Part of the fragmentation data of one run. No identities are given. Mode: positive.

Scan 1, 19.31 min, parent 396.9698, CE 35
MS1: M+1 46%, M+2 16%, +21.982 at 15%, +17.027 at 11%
        Peak         mass    Rel. Int.
           1       67.892          336
           2      161.084          303
           3      175.999          299
           4      192.990          999
           5      211.000          744
           6      212.773          290
           7      216.006          790
           8      234.016          595
           9      326.886          325
          10      370.898          445

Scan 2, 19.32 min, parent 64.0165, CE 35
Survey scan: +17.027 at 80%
        Peak         mass    Rel. Int.
           1       52.710          999

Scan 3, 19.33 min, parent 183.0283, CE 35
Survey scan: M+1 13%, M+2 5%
        Peak         mass    Rel. Int.
           1      118.986           33
           2      136.000           37
           3      136.996          786
           4      154.010           54
           5      155.007          999
           6      160.012          310
           7      178.023          488

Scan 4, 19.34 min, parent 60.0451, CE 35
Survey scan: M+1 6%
        Peak         mass    Rel. Int.
           1       60.045          999
           2       60.064          142

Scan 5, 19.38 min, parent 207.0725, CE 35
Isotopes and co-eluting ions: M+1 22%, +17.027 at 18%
        Peak         mass    Rel. Int.
           1       52.955          179
           2      100.025          205
           3      109.066          160
           4      118.035          206
           5      137.849          158
           6      143.030          999
           7      143.036          171
           8      161.041          354
           9      190.959          181
          10      198.971          275

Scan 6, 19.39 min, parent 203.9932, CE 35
        Peak         mass    Rel. Int.
           1      136.988           54
           2      154.998          999
           3      160.003           59
           4      173.009          288
           5      178.014          620
           6      180.909           47
           7      196.024           39
           8      198.919           47
           9      198.988           54

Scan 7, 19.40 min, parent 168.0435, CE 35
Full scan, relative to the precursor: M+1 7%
        Peak         mass    Rel. Int.
           1       84.012           66
           2      102.022          799
           3      120.033          586
           4      122.012          291
           5      140.022          175
           6      143.048           52
           7      145.028          999
           8      163.020           61
           9      163.038          344
          10      168.044          102

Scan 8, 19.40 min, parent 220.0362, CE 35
        Peak         mass    Rel. Int.
           1      121.065           31
           2      146.073           34
           3      152.965           92
           4      161.096          999
           5      170.976          300
           6      178.963           85
           7      196.955           48
           8      196.973          199
           9      196.982           35
          10      203.106          100

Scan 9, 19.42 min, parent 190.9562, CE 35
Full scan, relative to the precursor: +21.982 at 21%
        Peak         mass    Rel. Int.
           1       72.095           48
           2      116.071           48
           3      117.074           76
           4      190.956          999

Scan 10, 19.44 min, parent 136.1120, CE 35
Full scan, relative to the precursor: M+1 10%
        Peak         mass    Rel. Int.
           1      121.089           17
           2      136.112          999

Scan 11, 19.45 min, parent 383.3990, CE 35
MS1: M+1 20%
        Peak         mass    Rel. Int.
           1      155.001          158
           2      208.981          177
           3      217.201          999
           4      248.946          225
           5      249.259          166
           6      266.957          703
           7      267.959          192
           8      290.926          478
           9      306.294          155
          10      308.934          421

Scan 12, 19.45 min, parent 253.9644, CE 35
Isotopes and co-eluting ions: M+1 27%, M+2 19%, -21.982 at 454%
        Peak         mass    Rel. Int.
           1      104.919           36
           2      156.027           39
           3      158.866           46
           4      189.871           37
           5      212.938          802
           6      230.949          999
           7      248.947          553
           8      253.965          122

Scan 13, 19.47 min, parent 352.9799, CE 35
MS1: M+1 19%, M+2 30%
        Peak         mass    Rel. Int.
           1       61.945          126
           2      177.190          127
           3      192.989          759
           4      211.000          958
           5      214.142          741
           6      214.155          999
           7      216.005          651
           8      234.016          709
           9      239.022          353
          10      302.344          142

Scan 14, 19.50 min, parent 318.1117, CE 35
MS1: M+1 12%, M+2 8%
        Peak         mass    Rel. Int.
           1      248.044          443
           2      254.033          237
           3      270.064          184
           4      272.044          177
           5      272.080          178
           6      288.075          176
           7      290.090          804
           8      295.096          784
           9      313.106          999
          10      318.112          151

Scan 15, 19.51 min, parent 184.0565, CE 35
        Peak         mass    Rel. Int.
           1      117.051          263
           2      135.062          256
           3      136.046          231
           4      136.996          278
           5      137.997          906
           6      155.007          367
           7      156.008          999
           8      161.013          275
           9      161.041          547
          10      179.024          434

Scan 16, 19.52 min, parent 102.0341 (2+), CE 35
        Peak         mass    Rel. Int.
           1       56.966          170
           2       60.958          461
           3       67.511           71
           4       74.061          109
           5       74.097          119
           6       78.998           54
           7       79.018          207
           8       88.024          145
           9       97.008          999
          10      120.024          202

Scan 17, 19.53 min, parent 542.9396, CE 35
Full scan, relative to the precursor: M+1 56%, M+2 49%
        Peak         mass    Rel. Int.
           1       58.048          287
           2      238.204          280
           3      250.980          644
           4      291.961          999
           5      433.997          285

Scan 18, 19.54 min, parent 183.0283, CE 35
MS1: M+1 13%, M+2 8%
        Peak         mass    Rel. Int.
           1      118.986           39
           2      134.999           30
           3      136.000           46
           4      136.996          811
           5      154.010           46
           6      155.007          999
           7      160.012          321
           8      178.023          478
           9      183.028           36

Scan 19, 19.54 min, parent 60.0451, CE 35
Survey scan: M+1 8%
        Peak         mass    Rel. Int.
           1       60.045          999
           2       60.067            5
           3       60.082           10

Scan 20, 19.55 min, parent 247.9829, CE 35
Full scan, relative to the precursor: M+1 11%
        Peak         mass    Rel. Int.
           1      154.998          820
           2      173.009          321
           3      178.014          999
           4      196.024           80
           5      198.971           71
           6      203.993           63
           7      206.934          157
           8      219.040           65
           9      222.004           66
          10      224.944          171

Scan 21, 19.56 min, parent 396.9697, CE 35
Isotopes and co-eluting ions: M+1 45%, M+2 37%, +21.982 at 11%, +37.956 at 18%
        Peak         mass    Rel. Int.
           1       58.896          384
           2       69.091          611
           3      192.989          904
           4      203.114          396
           5      211.000          979
           6      216.006          999
           7      224.837          590
           8      234.016          665
           9      274.960          401
          10      370.898          734

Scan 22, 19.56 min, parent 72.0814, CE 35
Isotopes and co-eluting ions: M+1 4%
        Peak         mass    Rel. Int.
           1       53.039            7
           2       55.055          160
           3       57.058           58
           4       72.081          999

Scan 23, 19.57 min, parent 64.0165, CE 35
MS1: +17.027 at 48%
        Peak         mass    Rel. Int.
           1       52.615          999
           2       54.126          938
           3       56.182          936

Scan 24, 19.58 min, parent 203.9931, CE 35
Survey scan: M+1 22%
        Peak         mass    Rel. Int.
           1      136.988           52
           2      154.998          999
           3      173.009          289
           4      178.014          618
           5      180.909           55
           6      196.024           47
           7      198.920           33
           8      201.030           44

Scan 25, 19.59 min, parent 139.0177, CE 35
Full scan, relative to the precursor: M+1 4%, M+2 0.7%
        Peak         mass    Rel. Int.
           1       56.966          999
           2       63.957          129
           3       97.992          214
           4      116.002          191
           5      134.012          370

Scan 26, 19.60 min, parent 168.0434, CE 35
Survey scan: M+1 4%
        Peak         mass    Rel. Int.
           1       84.012           68
           2      102.022          839
           3      120.033          718
           4      122.012          337
           5      125.038           70
           6      140.022          169
           7      145.028          999
           8      163.020           55
           9      163.038          343
          10      168.044           91

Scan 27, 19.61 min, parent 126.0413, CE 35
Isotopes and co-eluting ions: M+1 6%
        Peak         mass    Rel. Int.
           1       85.051          206
           2      100.025          170
           3      101.025          770
           4      102.022          999
           5      103.019          115
           6      103.026          734
           7      119.036          500
           8      120.033          711
           9      121.015          952
          10      121.036          539

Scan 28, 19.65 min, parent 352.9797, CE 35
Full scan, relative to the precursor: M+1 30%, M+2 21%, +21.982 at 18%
        Peak         mass    Rel. Int.
           1       72.050          167
           2      192.989          999
           3      211.000          876
           4      216.006          520
           5      217.196          518
           6      217.209          194
           7      229.957          141
           8      234.016          534
           9      239.021          427
          10      325.328          143

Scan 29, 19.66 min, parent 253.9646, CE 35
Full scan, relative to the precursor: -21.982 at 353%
        Peak         mass    Rel. Int.
           1       61.064           43
           2      212.938          926
           3      219.245           92
           4      219.257          120
           5      230.949          999
           6      248.947          510
           7      251.820           52
           8      253.965          125

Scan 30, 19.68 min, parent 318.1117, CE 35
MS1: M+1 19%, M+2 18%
        Peak         mass    Rel. Int.
           1      230.033          143
           2      248.044          457
           3      254.033          248
           4      270.064          220
           5      272.044          171
           6      272.080          164
           7      288.075          136
           8      290.090          761
           9      295.096          689
          10      313.106          999

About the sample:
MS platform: Q Exactive
Preparation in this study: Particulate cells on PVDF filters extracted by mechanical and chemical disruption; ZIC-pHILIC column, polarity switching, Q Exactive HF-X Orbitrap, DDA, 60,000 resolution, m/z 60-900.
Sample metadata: treatment: 13C7,15N-labelled homarine; setting: Puget Sound seawater, 8 m depth, summer; latitude and longitude as deposited: 48.15 N, 123.01 W; time: 0 hours; dose: 90 nM; method: HILIC positive mode DDA; material: marine particulate matter on filter
Dataset: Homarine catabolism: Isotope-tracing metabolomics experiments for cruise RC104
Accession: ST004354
